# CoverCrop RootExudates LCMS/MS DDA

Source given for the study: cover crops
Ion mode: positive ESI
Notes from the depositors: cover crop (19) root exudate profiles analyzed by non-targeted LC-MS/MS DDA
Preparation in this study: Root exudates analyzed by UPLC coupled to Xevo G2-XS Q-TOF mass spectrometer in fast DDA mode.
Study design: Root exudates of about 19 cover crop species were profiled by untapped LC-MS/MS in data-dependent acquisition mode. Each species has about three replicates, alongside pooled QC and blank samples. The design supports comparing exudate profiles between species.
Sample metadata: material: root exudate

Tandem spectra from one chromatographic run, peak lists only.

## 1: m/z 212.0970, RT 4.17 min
210.125:9.1
198.081:11.3
198.064:17.0
197.140:7.2
197.121:16.0
197.105:10.1
183.123:8.9
183.084:8.6
170.101:7.4
170.081:10.1
170.072:14.6
167.091:14.8
167.070:15.1
157.067:14.4
153.079:13.7
152.061:14.7
145.111:15.5
144.057:15.5
142.080:16.0
141.067:19.5
141.059:7.6
131.053:8.7
130.051:100.0
129.073:7.4
129.064:7.9
128.061:14.8
121.103:9.9
112.045:10.9
109.064:13.8
105.071:14.4
102.060:15.8
102.052:17.7
94.070:8.9
85.030:16.3
85.025:19.0
84.044:27.7

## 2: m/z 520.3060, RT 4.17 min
520.311:9.5
503.295:7.2
503.266:2.6
503.233:2.4
502.306:4.1
502.284:3.0
502.227:3.1
456.206:2.4
430.695:5.6
430.248:2.5
400.679:2.6
400.162:2.4
383.177:2.7
374.197:3.3
312.148:2.6
310.164:2.7
307.705:2.7
290.103:3.1
247.161:2.4
221.146:2.6
221.130:4.5
217.079:2.6
216.107:2.3
191.113:2.9
177.114:31.4
175.123:3.0
145.062:3.4
134.089:7.7
133.087:100.0
131.068:2.4
117.090:2.5
113.105:3.0
90.064:2.6
89.126:3.1
89.059:47.3
87.043:5.1

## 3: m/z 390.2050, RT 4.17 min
390.207:45.5
373.228:17.0
373.200:13.7
372.216:39.7
361.253:8.5
344.245:18.9
344.230:13.6
333.204:9.2
331.161:8.8
330.215:8.8
330.188:9.5
318.656:11.6
310.679:11.7
308.152:24.4
294.170:9.4
291.133:10.1
262.147:11.7
248.185:11.3
247.190:66.3
247.179:100.0
247.143:9.2
219.164:8.6
204.130:8.0
203.114:11.6
187.117:8.9
175.115:11.1
162.088:8.5
149.098:8.3
139.076:9.3
134.102:16.8
123.081:27.5
120.085:15.5
111.033:8.9
109.065:11.7
108.087:8.6
96.085:9.2

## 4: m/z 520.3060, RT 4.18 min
503.310:2.5
475.150:2.3
433.260:2.0
221.143:2.7
178.120:5.0
177.112:23.0
134.090:2.4
133.086:100.0
131.073:3.8
89.060:60.0

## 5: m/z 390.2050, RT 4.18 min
372.260:8.7
372.226:13.8
372.210:11.8
372.185:11.3
354.213:8.8
348.195:8.8
347.165:10.7
344.231:10.3
332.232:8.6
308.151:11.3
305.177:18.7
292.177:15.4
280.078:8.8
262.147:22.2
252.189:9.6
248.188:13.1
247.202:21.1
247.181:100.0
239.073:9.0
226.174:11.7
218.127:8.8
202.123:9.6
195.104:9.6
192.139:8.5
183.108:11.7
181.089:9.8
153.100:9.0
149.027:9.3
124.079:11.7
123.080:8.8
122.099:16.5
121.081:10.2
119.080:9.8
112.116:14.2
112.109:12.0
109.071:9.6

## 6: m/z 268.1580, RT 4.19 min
233.178:20.6
208.114:6.9
190.129:7.1
186.113:16.1
168.111:28.4
168.101:37.6
167.115:7.0
162.135:8.9
153.091:12.3
151.098:40.6
150.095:6.9
147.117:7.0
142.123:6.4
139.066:9.1
136.100:7.0
134.074:7.7
128.070:64.6
126.093:48.3
123.088:9.6
122.104:11.6
112.114:7.9
111.080:21.8
110.061:30.6
109.066:17.0
108.082:79.4
107.090:6.6
107.072:7.1
98.104:19.9
98.097:100.0
95.048:8.7
93.066:16.4
92.052:7.4
82.066:16.3
81.072:13.7
77.039:11.0
70.071:6.3

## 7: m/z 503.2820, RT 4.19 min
503.289:37.0
486.271:9.3
486.220:9.7
486.200:18.4
485.308:6.7
468.278:9.4
399.720:6.2
389.213:5.8
369.220:5.6
354.969:6.7
348.202:7.2
277.108:5.6
275.184:8.6
255.187:8.9
251.134:7.5
233.113:7.8
221.131:6.0
211.116:9.0
178.133:8.3
177.110:11.3
177.096:9.7
163.112:12.7
155.112:6.0
155.101:8.4
148.063:6.7
134.094:7.3
134.088:8.3
133.094:33.7
133.086:100.0
125.097:8.2
123.081:9.7
112.118:5.9
99.051:7.0
89.060:98.3
87.048:6.5
73.037:12.8

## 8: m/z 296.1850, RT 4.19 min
279.216:8.1
279.203:8.5
278.209:10.3
278.179:6.9
253.126:7.0
249.105:5.8
237.114:5.7
236.202:5.6
233.121:7.1
220.184:7.2
215.154:10.9
214.092:5.5
214.084:6.1
180.137:7.1
178.128:16.9
177.022:6.9
155.093:5.5
155.030:5.4
154.129:6.4
138.104:5.4
137.093:5.9
136.076:6.6
135.080:6.5
134.095:6.2
125.098:12.9
123.097:5.4
123.083:15.7
119.085:11.7
113.116:13.4
113.061:7.5
112.113:100.0
109.063:7.2
107.089:12.8
105.067:7.8
97.067:7.5
74.061:5.8

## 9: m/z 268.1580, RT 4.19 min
250.212:7.7
233.176:12.6
206.086:7.8
187.119:7.7
186.112:17.9
186.097:10.0
169.110:10.7
168.101:67.4
165.136:8.7
151.100:42.1
139.082:11.4
136.094:20.8
135.078:11.7
128.077:19.2
128.069:41.0
126.129:7.6
126.093:51.4
123.103:8.1
123.082:17.6
122.097:11.7
114.092:9.0
112.111:25.6
111.083:9.0
111.077:11.7
110.060:27.9
109.087:12.7
109.066:17.9
108.088:16.9
108.080:45.5
107.083:9.8
107.074:12.2
98.098:100.0
95.085:13.6
93.069:18.4
92.046:8.7
84.081:7.5

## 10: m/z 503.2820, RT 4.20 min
503.277:40.0
486.292:8.9
486.269:9.7
486.239:5.9
486.188:4.1
485.240:12.1
403.851:3.8
357.195:4.9
356.173:5.6
344.184:4.7
344.161:5.1
343.192:6.5
312.140:4.2
293.106:4.0
274.014:3.9
256.095:3.8
249.130:3.7
238.072:7.1
232.137:4.0
212.133:5.9
189.093:4.3
177.114:9.1
175.111:4.1
175.091:4.0
171.112:4.7
165.059:5.0
147.078:7.1
134.088:4.3
133.086:85.6
131.075:6.6
125.065:5.3
120.064:5.2
114.057:5.4
113.063:3.7
89.059:100.0
87.045:4.7

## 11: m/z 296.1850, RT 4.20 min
296.182:4.5
279.209:5.3
279.181:3.4
278.209:3.7
260.207:3.3
255.129:3.4
223.159:3.1
214.142:5.3
214.086:9.0
209.143:5.5
186.105:3.8
178.122:4.5
167.106:7.2
160.119:4.0
158.105:3.8
158.092:4.3
154.126:3.7
149.105:6.1
141.095:5.6
136.081:4.2
135.090:7.5
124.081:5.6
123.080:10.1
121.080:5.3
112.112:100.0
109.109:3.7
109.099:3.3
109.062:3.3
107.087:11.4
98.092:3.2
98.058:4.7
96.080:4.7
95.093:5.1
93.072:5.5
83.088:6.7
83.084:4.6

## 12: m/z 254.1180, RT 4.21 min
236.139:7.0
208.138:2.3
181.100:3.5
172.081:4.7
162.107:2.8
150.102:2.2
149.096:3.0
148.092:2.1
148.086:6.4
138.066:2.4
136.088:18.9
135.088:3.9
135.076:5.6
134.074:5.2
123.086:4.4
123.079:4.0
122.072:34.5
111.045:2.4
110.076:2.1
110.071:4.4
109.064:100.0
83.083:2.1
82.055:3.5
55.060:2.1

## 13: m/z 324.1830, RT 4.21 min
307.220:7.9
307.157:9.2
306.219:10.1
306.203:11.1
283.156:7.1
279.157:7.0
267.121:9.2
243.131:7.4
242.140:22.3
206.120:7.1
195.101:11.5
190.096:6.9
184.094:11.8
179.104:6.9
178.127:8.4
167.073:28.4
159.116:11.4
155.072:27.1
153.090:13.3
149.094:6.7
145.102:8.0
138.096:8.0
137.094:13.4
135.081:12.9
125.097:9.7
123.119:7.1
123.098:7.6
123.084:11.8
123.078:8.6
119.088:8.7
113.116:6.8
113.062:8.9
112.113:100.0
107.090:8.9
105.069:6.8
96.081:8.2

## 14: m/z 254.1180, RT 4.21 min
237.143:6.3
236.142:13.7
213.128:4.4
210.132:4.7
209.108:4.4
208.141:4.1
181.096:4.5
176.085:4.8
172.082:5.4
172.074:7.2
152.153:4.2
150.101:5.1
148.088:12.5
145.096:6.7
136.091:24.1
136.082:7.2
135.079:13.4
134.070:15.7
123.082:7.6
123.077:5.1
122.078:16.5
122.071:46.5
121.110:4.6
121.103:5.8
121.068:5.3
120.063:4.7
119.086:4.5
111.085:5.4
111.046:7.9
110.073:13.5
110.062:8.1
109.101:5.1
109.070:26.3
109.063:100.0
105.072:5.7
93.071:5.1

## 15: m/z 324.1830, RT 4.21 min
324.185:20.0
307.168:21.8
306.212:28.6
280.172:26.6
279.128:15.0
267.124:29.5
266.173:25.5
243.137:22.4
242.148:18.8
242.134:30.1
237.144:23.1
237.123:23.3
222.127:17.5
212.128:17.7
195.111:28.9
188.112:15.4
184.099:23.9
184.076:19.4
179.071:26.5
177.145:15.0
173.044:15.4
167.070:49.7
156.111:21.8
155.077:17.6
153.100:16.9
153.092:17.5
152.112:15.7
139.092:15.0
134.102:18.2
123.078:30.1
121.066:15.2
112.115:100.0
112.109:62.8
109.074:17.0
95.092:15.4
83.084:16.1

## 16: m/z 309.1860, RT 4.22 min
309.183:23.7
292.210:13.9
291.209:100.0
281.162:5.4
273.210:4.8
273.199:6.6
251.181:8.1
251.089:5.1
249.199:36.0
247.228:7.0
228.136:5.7
227.141:6.7
212.168:6.5
210.134:6.6
209.130:64.9
194.122:5.4
192.155:8.8
192.130:5.2
191.154:70.6
191.118:31.6
187.077:9.3
173.115:5.2
173.101:8.4
165.141:7.2
164.132:6.2
163.124:7.6
149.113:4.7
137.096:10.0
136.078:6.2
124.083:4.7
123.081:8.1
120.082:4.8
112.112:35.2
111.083:5.9
109.076:61.1
83.093:5.1

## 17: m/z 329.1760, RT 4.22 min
312.162:30.3
271.163:35.3
249.107:21.2
248.135:29.3
248.104:26.2
247.112:21.2
243.142:19.0
228.158:32.5
210.153:29.2
188.145:30.3
188.116:19.6
176.105:18.8
173.118:18.5
160.126:23.1
159.123:23.7
151.111:24.8
149.087:18.2
144.081:29.5
137.097:29.5
133.102:19.0
130.085:21.5
129.071:24.2
123.121:100.0
123.111:22.4
123.084:38.3
121.095:20.8
120.083:18.5
113.062:80.7
112.111:34.4
109.101:51.2
109.074:27.6
99.046:22.3
97.084:19.8
95.094:51.2
95.087:24.2
82.065:30.0

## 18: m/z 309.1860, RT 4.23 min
292.219:8.2
292.203:19.9
291.207:100.0
287.185:6.3
273.205:8.0
273.193:11.8
263.185:7.1
251.096:5.2
250.179:4.8
249.202:8.2
249.191:14.6
245.197:5.0
245.141:4.9
209.130:60.4
201.142:6.3
193.124:6.8
192.119:11.1
191.154:62.0
191.118:28.9
177.141:4.7
167.118:5.8
164.111:8.6
163.125:34.9
161.105:5.6
130.105:5.3
123.093:9.5
121.105:6.8
112.112:33.5
110.088:6.3
110.064:5.0
109.077:79.9
107.088:8.4
105.072:5.9
93.072:5.7
83.061:5.3
81.077:5.3

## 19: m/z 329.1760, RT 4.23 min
312.196:62.9
270.172:35.2
270.153:39.8
248.186:34.2
248.128:100.0
247.152:34.2
247.104:42.6
242.157:58.4
230.159:51.4
216.140:72.9
210.152:89.9
198.127:36.0
197.119:41.8
187.074:37.8
183.114:54.9
168.087:33.2
165.126:32.7
151.114:89.8
137.097:39.8
136.075:34.7
131.082:33.7
130.053:31.7
123.121:56.2
123.114:88.6
123.086:86.1
121.099:52.9
113.066:87.4
112.110:50.3
112.078:33.7
109.101:73.5
108.085:39.3
97.065:41.3
95.088:40.8
93.071:40.8
91.055:50.9
81.072:31.7

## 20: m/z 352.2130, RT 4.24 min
335.245:23.0
335.187:17.9
334.248:23.1
334.231:24.4
316.202:18.6
292.183:17.0
251.163:29.7
238.222:16.6
220.137:25.3
218.122:17.8
217.088:17.6
209.117:23.3
202.160:27.7
192.181:19.6
192.064:19.2
186.038:17.2
176.110:20.3
164.108:20.2
155.110:20.3
153.094:19.3
151.073:16.8
150.096:30.6
149.028:21.7
147.085:30.2
145.107:18.4
139.073:19.7
137.093:20.0
135.078:16.6
125.060:16.8
123.079:47.1
121.104:24.0
115.076:21.8
112.112:100.0
110.098:34.3
109.104:17.2
109.075:16.8

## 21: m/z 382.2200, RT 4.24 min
382.216:23.9
366.236:5.8
365.226:10.8
364.292:8.7
364.268:7.2
364.246:11.9
364.213:7.0
337.178:7.8
330.207:5.6
324.221:5.8
311.160:7.9
305.228:6.7
281.125:5.6
276.159:5.7
265.173:5.4
245.130:5.8
219.141:6.3
212.134:5.7
195.110:10.3
193.082:5.4
192.185:11.2
180.116:5.6
170.053:6.8
163.110:5.6
157.100:6.3
145.063:17.6
135.085:9.8
127.049:5.9
123.081:22.3
121.105:7.9
119.083:6.4
116.069:5.9
112.113:100.0
111.085:6.6
100.107:6.6
83.084:9.0

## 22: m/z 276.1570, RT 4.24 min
259.182:3.8
258.186:9.6
240.174:2.1
230.196:2.0
194.159:3.8
194.123:2.2
149.107:3.3
148.113:3.7
136.088:2.8
136.081:3.9
135.081:100.0
134.098:2.1
122.097:6.1
121.088:6.4
107.050:16.9

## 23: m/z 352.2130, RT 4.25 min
352.211:72.2
335.236:52.7
334.231:53.2
334.212:31.2
316.237:23.1
298.193:27.4
295.150:33.1
293.235:21.6
272.235:26.9
253.094:24.6
249.161:29.3
242.195:27.4
219.143:27.2
208.161:19.9
195.102:24.2
194.121:20.1
182.156:23.9
164.106:19.0
160.110:47.8
153.102:28.2
153.091:22.0
152.143:23.4
149.132:18.9
146.096:18.9
142.096:22.3
125.066:22.1
123.092:18.8
123.080:92.1
122.097:21.6
115.075:35.1
112.111:100.0
110.067:21.8
109.066:25.1
108.083:23.4
97.065:44.1
95.086:45.7

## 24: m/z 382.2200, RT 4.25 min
382.217:23.1
365.244:28.5
365.193:9.9
364.250:17.7
302.164:7.9
300.182:9.0
295.190:8.9
295.152:11.2
254.130:7.6
239.119:7.7
237.111:9.8
224.172:14.6
212.139:7.7
206.154:10.5
195.109:13.2
192.175:10.2
179.109:9.3
177.094:8.1
165.090:8.3
154.125:8.8
153.149:7.6
153.092:8.3
152.110:9.5
145.059:9.4
135.084:18.8
135.076:8.4
134.075:10.1
130.074:10.3
124.075:9.0
123.081:26.2
119.082:8.0
114.054:9.7
112.113:100.0
97.073:12.5
97.064:10.0
95.090:9.4

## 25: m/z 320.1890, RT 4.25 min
303.205:2.2
302.210:6.5
275.218:5.2
274.216:16.3
262.180:2.3
239.143:2.1
238.143:11.7
233.216:2.0
232.209:9.1
232.197:2.4
231.196:41.7
230.191:100.0
217.180:2.9
216.175:48.8
204.146:2.2
203.122:2.9
150.125:4.6
149.125:5.2
149.118:5.3
148.112:19.8
134.098:5.0
123.083:2.2
123.074:2.1
122.104:2.1
122.094:2.3
119.087:2.0
110.096:2.3

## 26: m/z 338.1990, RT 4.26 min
321.225:4.0
321.176:2.7
321.163:2.6
320.228:5.0
320.199:2.7
303.208:2.9
292.227:5.4
292.209:2.9
281.144:2.4
264.120:4.4
256.178:2.4
251.137:2.3
207.118:2.3
191.161:2.9
169.084:4.2
168.141:3.4
163.117:4.1
155.116:3.6
151.117:3.4
149.098:3.8
135.087:3.1
126.130:7.4
124.080:2.6
123.086:4.1
123.079:8.5
123.052:3.2
119.086:2.6
113.122:2.5
113.113:3.3
112.118:36.4
112.112:100.0
109.080:2.7
107.083:2.4
97.065:2.6
83.091:4.1
83.084:5.6

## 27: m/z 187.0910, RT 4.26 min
172.111:11.3
172.099:10.8
172.088:16.3
171.098:8.3
160.110:5.8
159.107:3.6
159.091:7.5
158.102:5.9
158.091:10.0
157.102:4.3
157.064:5.6
146.106:5.7
146.092:15.1
145.089:100.0
144.085:37.6
144.077:27.6
144.057:4.1
143.091:3.7
143.085:4.5
133.086:7.0
132.081:95.0
131.068:5.7
130.074:18.8
130.063:13.0
129.069:13.8
128.062:9.9
127.055:9.4
119.091:7.0
117.056:16.2
115.055:11.6
105.076:7.3
105.069:15.2
103.055:3.8
91.059:5.7
79.054:6.2
56.050:3.6

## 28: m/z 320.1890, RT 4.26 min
320.191:3.9
302.210:5.9
275.222:3.3
275.130:2.4
274.217:19.1
274.180:2.5
239.143:4.0
238.145:7.8
232.206:8.5
231.198:32.6
230.190:100.0
217.180:5.0
216.175:53.2
193.136:2.1
149.123:5.7
148.113:17.2
134.102:2.2
134.094:3.6
110.097:2.3
108.079:2.2

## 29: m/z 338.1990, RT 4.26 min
321.215:4.3
321.197:2.5
320.222:3.3
292.234:4.7
292.216:2.8
181.096:2.1
169.086:4.4
149.097:2.7
136.082:2.1
135.083:2.0
123.081:6.4
113.119:5.9
112.112:100.0
83.087:3.6

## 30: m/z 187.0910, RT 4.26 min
173.130:4.3
173.107:6.1
172.112:10.9
172.092:32.7
171.080:5.5
159.096:8.0
158.105:7.9
158.095:16.1
157.101:7.7
157.076:4.2
157.063:9.6
146.091:13.2
145.097:20.7
145.087:77.4
144.080:68.4
143.081:6.0
142.077:9.1
141.071:6.6
133.085:9.2
132.082:100.0
131.077:12.0
130.077:4.1
130.066:12.6
129.070:27.9
128.065:11.4
127.053:4.3
120.081:4.4
119.087:15.3
116.059:5.5
115.055:16.8
105.077:10.0
105.071:22.0
103.056:10.1
91.055:9.4
79.056:6.5
77.045:4.8

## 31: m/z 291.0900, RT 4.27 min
274.216:72.9
274.181:27.0
273.114:13.2
256.168:19.1
246.186:20.6
246.120:13.8
245.117:69.8
234.185:44.0
233.170:16.7
232.170:11.8
210.159:17.5
209.134:13.6
203.128:16.0
203.115:38.7
203.105:100.0
192.103:19.7
191.115:15.6
176.146:14.3
174.129:14.7
164.106:66.8
164.079:11.5
162.092:12.5
151.069:13.4
150.088:18.5
148.108:14.3
138.089:13.3
136.077:14.5
135.082:13.6
134.098:18.6
133.095:13.3
123.077:16.0
122.117:12.0
122.099:36.9
121.089:24.8
105.035:17.0
82.069:11.5

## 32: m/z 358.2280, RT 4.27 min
358.232:5.9
276.181:6.2
258.178:7.6
258.162:4.1
240.158:2.9
185.136:6.2
184.134:100.0
167.124:2.6
167.106:2.6
166.123:45.4
148.115:2.9
138.129:2.9
121.101:5.4
109.102:2.1

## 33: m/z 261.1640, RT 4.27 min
261.162:9.2
244.214:7.9
244.180:9.2
244.166:11.6
243.157:13.4
217.173:8.2
204.166:7.0
202.168:8.1
180.138:8.4
180.103:15.8
179.128:26.9
179.117:29.7
176.108:9.1
174.132:10.6
172.106:9.1
163.118:14.7
162.133:11.5
162.092:41.7
161.103:13.3
161.078:10.1
159.090:7.4
145.106:25.3
137.107:18.4
135.099:8.0
134.102:7.1
134.094:41.1
133.089:10.1
123.078:9.8
122.102:46.4
122.095:100.0
121.093:8.7
120.081:15.3
112.113:9.5
108.085:6.9
105.074:7.1
81.074:8.8

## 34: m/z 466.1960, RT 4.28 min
466.197:19.0
449.304:5.0
449.279:7.4
449.236:6.8
449.168:5.7
448.282:10.5
448.258:10.3
435.769:5.0
435.201:11.9
413.241:5.3
384.089:5.9
368.181:5.2
325.230:5.7
303.180:5.2
301.681:7.5
296.193:10.9
292.161:5.2
239.137:7.3
223.149:6.9
210.148:17.8
210.131:6.1
209.125:5.2
199.107:6.8
185.079:11.5
184.072:100.0
160.071:6.2
151.083:6.6
147.076:6.0
137.065:6.6
129.066:6.7
123.085:8.7
115.080:5.8
112.114:5.4
112.107:6.9
104.107:59.9
86.097:6.6

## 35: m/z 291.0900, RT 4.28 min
274.216:45.8
274.179:36.9
273.108:16.0
246.188:23.8
246.151:13.9
245.115:55.0
234.187:36.7
232.172:14.1
214.123:14.1
210.153:20.7
210.117:13.8
209.132:24.1
203.108:100.0
203.100:60.0
193.091:12.7
192.104:19.7
192.095:11.2
178.122:11.7
176.105:10.9
175.121:18.2
174.089:10.2
173.110:10.8
164.108:82.5
162.124:11.9
162.089:19.0
135.090:15.1
134.097:15.5
133.106:10.2
123.083:10.7
122.097:11.2
121.087:13.2
121.073:13.5
113.062:16.6
112.113:19.7
105.033:16.9
91.052:10.0

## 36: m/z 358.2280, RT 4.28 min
340.208:2.1
276.174:2.0
259.178:2.0
258.170:15.6
240.161:3.5
185.136:3.5
184.133:100.0
167.126:3.8
167.109:2.4
166.124:42.5
148.114:5.7
138.130:5.4
123.117:2.8
123.082:2.1
121.101:4.6
112.111:2.4
107.088:2.0
93.073:2.2
81.071:2.2

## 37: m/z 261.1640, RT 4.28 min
244.171:47.6
243.151:19.1
219.183:14.7
216.177:18.2
215.148:17.4
191.167:15.4
180.146:27.2
179.120:60.6
174.126:34.8
162.127:18.3
162.095:29.1
162.087:35.9
161.112:15.1
161.106:30.2
160.116:24.8
159.113:14.4
151.107:20.1
150.092:18.8
148.074:14.0
147.087:12.3
146.096:22.6
145.104:38.4
135.086:12.2
134.097:38.5
130.077:17.1
123.098:16.0
122.109:15.4
122.096:100.0
121.082:15.9
120.082:43.8
117.077:25.2
107.088:18.5
107.082:15.8
106.070:18.1
95.093:14.9
81.070:15.0

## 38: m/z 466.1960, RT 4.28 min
466.201:16.4
450.276:13.1
449.296:17.3
449.265:20.9
448.295:14.5
448.268:24.8
448.235:13.8
439.228:14.3
435.200:38.2
431.277:9.8
430.258:14.6
430.229:9.4
408.200:12.5
381.147:9.8
355.253:14.1
337.214:10.1
320.188:17.9
310.689:14.8
300.062:10.7
284.175:14.9
258.119:9.3
252.097:9.3
237.175:13.8
228.108:9.7
223.160:10.0
223.138:11.9
212.130:18.3
210.144:18.3
209.116:10.8
184.074:100.0
136.089:11.7
120.082:9.8
112.116:9.2
112.110:14.4
104.113:25.5
104.105:41.6

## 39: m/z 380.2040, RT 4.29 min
380.201:48.5
363.226:41.6
363.177:23.3
362.234:72.1
362.216:32.8
362.193:23.1
344.193:18.4
323.155:19.3
321.110:23.5
320.228:19.5
320.178:19.3
319.200:20.1
293.172:44.5
293.138:31.3
286.217:25.7
259.154:19.1
237.116:74.8
237.105:32.5
223.093:18.6
211.156:36.3
207.114:20.8
205.134:26.2
197.097:29.3
181.088:23.3
169.113:23.7
169.092:19.0
149.098:53.3
149.023:23.3
137.097:21.4
136.080:22.4
123.096:22.8
123.081:64.2
122.099:18.4
115.077:22.2
112.113:100.0
107.091:35.8

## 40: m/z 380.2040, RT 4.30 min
380.206:63.1
363.267:32.1
363.244:35.9
363.226:50.0
363.205:58.4
363.187:44.5
363.170:33.9
362.274:37.8
362.242:100.0
362.208:33.5
345.170:27.6
344.225:51.6
293.191:36.8
293.176:68.9
293.159:28.8
281.167:40.6
275.163:33.4
246.155:29.1
239.160:32.7
237.118:43.1
237.106:49.0
220.134:38.1
210.154:36.7
193.084:34.3
193.052:35.5
176.110:32.1
149.091:28.2
123.084:63.4
123.077:30.4
115.076:30.2
114.063:37.8
112.115:94.9
112.107:48.3
109.075:28.1
109.066:44.0
95.089:33.1
